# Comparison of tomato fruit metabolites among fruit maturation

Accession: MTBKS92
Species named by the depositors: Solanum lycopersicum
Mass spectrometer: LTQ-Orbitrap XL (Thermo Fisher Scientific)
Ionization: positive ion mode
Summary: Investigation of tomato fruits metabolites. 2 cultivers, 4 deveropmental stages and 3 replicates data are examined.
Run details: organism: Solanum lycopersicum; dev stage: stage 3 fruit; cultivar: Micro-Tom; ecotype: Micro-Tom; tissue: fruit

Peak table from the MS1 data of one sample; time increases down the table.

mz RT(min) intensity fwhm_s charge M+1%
331.284 60.80 5.6e4 20 1 20
313.274 60.80 5.4e4 20 1 28
435.306 60.80 4.7e4 24 1 23
401.248 60.83 5.8e4 22 1 13
416.275 60.83 5.1e4 22 1 27
415.237 60.83 4.7e4 20 1 24
375.249 60.83 3.6e4 24 1 21
517.350 60.86 4.9e4 55 1 30
480.426 60.95 3.6e4 46 - -
473.324 61.07 4.5e4 50 1 26
435.368 61.11 1.6e5 50 1 26
195.123 61.11 1.4e5 54 1 9
436.400 61.17 5.4e4 42 1 28
151.096 61.35 1.5e5 50 1 7
392.373 61.35 3.9e4 52 - -
390.313 61.38 5.1e4 31 - -
282.272 61.44 4.0e4 17 - -
265.253 61.47 7.6e4 22 - -
364.342 61.49 2.1e5 46 - -
347.316 61.49 1.4e5 46 - -
247.242 61.49 4.2e4 22 1 25
235.185 61.58 4.4e4 59 - -
365.345 61.58 4.3e4 48 - -
107.070 61.78 4.2e4 51 - -
372.347 61.91 1.3e5 25 1 26
235.186 61.91 3.6e4 61 - -
235.174 62.01 3.9e4 31 - -
235.176 62.11 3.5e4 12 - -
270.279 62.11 3.5e4 18 - -
235.175 62.30 3.6e4 24 - -
283.282 62.43 4.4e4 30 - -
235.176 62.70 7.4e4 14 - -
235.185 62.70 6.0e4 30 - -
354.337 63.30 4.5e4 22 1 23
235.175 63.67 3.8e4 12 - -
235.184 64.99 4.9e4 26 - -
235.176 64.99 4.6e4 45 - -
414.358 65.42 9.0e4 42 - -
551.853 65.42 4.6e4 945 - -
379.156 66.61 4.7e4 18 - -
871.479 66.64 6.2e4 18 1 52
682.363 66.64 4.5e4 23 1 36
1012.336 66.64 3.7e4 14 1 42
1245.580 66.64 3.6e4 18 1 84
738.389 66.67 3.6e4 19 1 43
284.295 66.88 1.5e5 25 1 20
235.175 66.98 5.2e4 28 - -
371.101 67.18 6.8e4 22 1 23
554.176 67.18 6.5e4 20 1 31
453.253 67.68 6.2e4 35 1 23
770.535 67.71 1.7e5 23 1 53
801.576 67.71 8.6e4 27 - -
403.280 67.71 5.9e4 31 1 22
785.599 67.71 3.7e4 25 1 56
285.279 67.71 3.6e4 25 - -
557.443 67.75 3.0e5 19 2 75
378.289 67.75 2.9e5 25 2 53
219.648 67.75 1.6e5 39 2 31
423.286 67.75 1.2e5 31 1 26
443.268 67.75 8.0e4 41 - -
736.597 67.75 6.5e4 15 2 79
429.279 67.75 6.4e4 35 1 19
249.148 67.75 6.3e4 35 2 42
1125.685 67.75 6.0e4 41 1 23
267.268 67.75 5.4e4 33 - -
427.290 67.75 3.9e4 37 - -
741.582 67.78 1.9e5 23 1 51
549.454 67.78 1.6e5 21 2 89
463.337 67.78 1.1e5 33 1 24
546.613 67.78 4.6e4 103 - -
744.583 67.78 4.5e4 17 2 124
341.305 67.81 3.3e5 25 1 24
761.588 67.81 1.7e5 23 1 46
565.429 67.81 1.6e5 19 2 65
248.148 67.81 1.5e5 33 2 24
370.300 67.81 1.3e5 27 2 53
444.306 67.81 1.1e5 31 - -
188.000 67.81 8.3e4 31 - -
387.275 67.81 7.4e4 23 2 50
227.634 67.81 7.3e4 33 2 22
376.342 67.81 6.6e4 19 1 24
338.342 67.81 4.9e4 37 1 24
653.590 67.81 4.8e4 27 - -
742.636 67.81 3.9e4 21 1 64
232.173 67.84 8.2e4 35 - -
384.347 67.84 6.6e4 31 1 26
199.135 67.84 5.7e4 35 2 27
240.161 67.84 3.8e4 35 2 35
540.612 67.87 2.2e5 1709 - -
458.232 67.87 5.5e4 37 1 17
235.184 68.00 4.5e4 35 - -
310.310 68.04 4.3e4 20 1 18
535.271 68.14 6.9e4 1010 - -
546.278 68.58 8.5e4 1240 - -
235.176 68.97 3.7e4 60 - -
535.606 69.04 3.7e4 133 - -
125.986 69.04 3.5e4 579 - -
235.185 69.41 3.6e4 92 - -
540.947 70.38 1.8e5 1542 1 4
235.184 70.55 4.9e4 36 - -
442.389 71.06 6.4e4 38 1 30
545.944 71.22 1.0e5 1380 - -
551.351 71.29 5.9e4 1580 - -
235.184 71.29 5.1e4 56 1 12
235.176 71.29 4.4e4 18 - -
534.937 71.93 8.7e4 971 - -
541.281 72.59 8.7e4 1166 - -
235.176 72.89 4.1e4 10 - -
235.176 73.16 3.8e4 34 - -
235.176 74.24 3.7e4 13 - -
235.184 75.02 4.6e4 14 - -
235.176 75.02 4.2e4 18 - -
392.288 75.15 8.1e4 28 - -
391.284 75.25 3.0e5 28 - -
149.023 75.25 9.0e4 26 1 8
279.159 75.25 3.5e4 32 1 21
470.420 76.51 1.2e5 26 1 29
235.177 76.88 3.7e4 26 - -
235.176 77.18 4.0e4 14 - -
111.020 78.09 4.2e4 846 - -
399.347 78.77 6.6e4 88 - -
282.021 79.89 1.1e5 799 - -
144.982 80.30 1.8e5 55 - -
235.177 80.78 4.7e4 12 - -
144.982 81.26 1.7e5 41 - -
144.982 81.87 1.8e5 41 - -
144.982 82.21 1.8e5 8 - -
144.982 82.31 2.0e5 10 - -
429.298 82.35 3.7e4 601 - -
547.360 82.58 5.6e4 602 - -
503.334 82.58 5.1e4 587 - -
561.376 82.58 5.0e4 542 - -
517.350 82.58 4.7e4 648 - -
605.402 82.58 4.4e4 541 1 36
473.324 82.58 4.1e4 626 - -
635.413 82.58 3.8e4 609 - -
415.282 82.58 3.6e4 627 1 26
591.387 82.62 5.7e4 527 - -
459.308 82.62 4.3e4 584 - -
649.429 82.62 3.5e4 521 1 35
144.982 82.65 2.1e5 18 - -
427.378 82.92 6.1e4 22 1 29
144.982 82.96 2.1e5 18 - -
144.982 83.20 2.3e5 22 - -
146.980 83.33 1.2e5 345 - -
144.982 83.47 2.7e5 37 - -
146.980 83.91 1.4e5 40 - -
103.956 83.91 4.6e4 421 - -
284.018 83.98 1.0e5 758 1 14
144.982 84.27 3.0e5 12 - -
235.176 84.31 3.7e4 34 - -
144.982 84.54 2.7e5 28 - -
144.982 84.87 2.8e5 10 - -
144.982 85.23 2.6e5 18 - -
235.177 85.40 4.0e4 28 - -
144.982 86.15 2.3e5 39 - -
144.982 86.37 2.2e5 19 - -
311.001 86.50 8.7e4 978 - -
144.982 86.70 2.1e5 20 - -
309.004 87.02 8.2e4 3672 - -
235.184 87.09 3.8e4 23 - -
636.577 87.12 3.8e4 36 1 38
144.982 87.47 2.1e5 81 - -
592.551 87.72 4.3e4 38 1 37
694.619 88.04 5.2e4 37 - -
650.593 88.50 6.7e4 37 1 41
235.185 88.82 4.4e4 50 - -
606.567 89.21 6.2e4 37 - -
610.184 89.37 5.7e4 16 1 34
663.454 89.99 7.0e4 18 1 41
680.480 89.99 7.0e4 19 1 47
897.627 90.02 3.8e4 16 1 59
562.540 90.02 3.6e4 43 1 43
235.184 90.18 4.3e4 64 - -
664.609 90.21 3.5e4 47 1 43
144.982 90.98 1.8e5 242 - -
235.185 91.11 3.6e4 71 - -
311.995 91.21 1.9e5 4207 - -
235.184 92.85 3.7e4 52 - -
144.982 93.44 1.8e5 53 - -
235.175 93.73 3.7e4 35 - -
235.185 94.83 3.8e4 27 - -
144.982 94.96 1.8e5 69 - -
235.184 95.44 4.1e4 21 - -
144.982 97.41 1.9e5 29 - -
1123.678 97.70 3.0e5 742 1 69
1139.652 97.70 1.1e5 1241 - -
144.982 97.77 2.4e5 19 - -
1140.655 97.80 7.7e4 1245 - -
139.988 97.83 8.6e4 8 - -
111.020 97.83 6.5e4 7 - -
1081.610 97.83 3.8e4 21 1 67
494.812 97.87 1.3e5 7 - -
163.990 97.89 2.8e5 8 1 9
154.990 97.89 2.3e5 8 - -
223.988 97.89 2.2e5 18 1 5
207.017 97.89 2.1e5 8 - -
291.890 97.89 2.1e5 4 - -
293.885 97.89 2.0e5 4 - -
113.964 97.89 1.9e5 9 - -
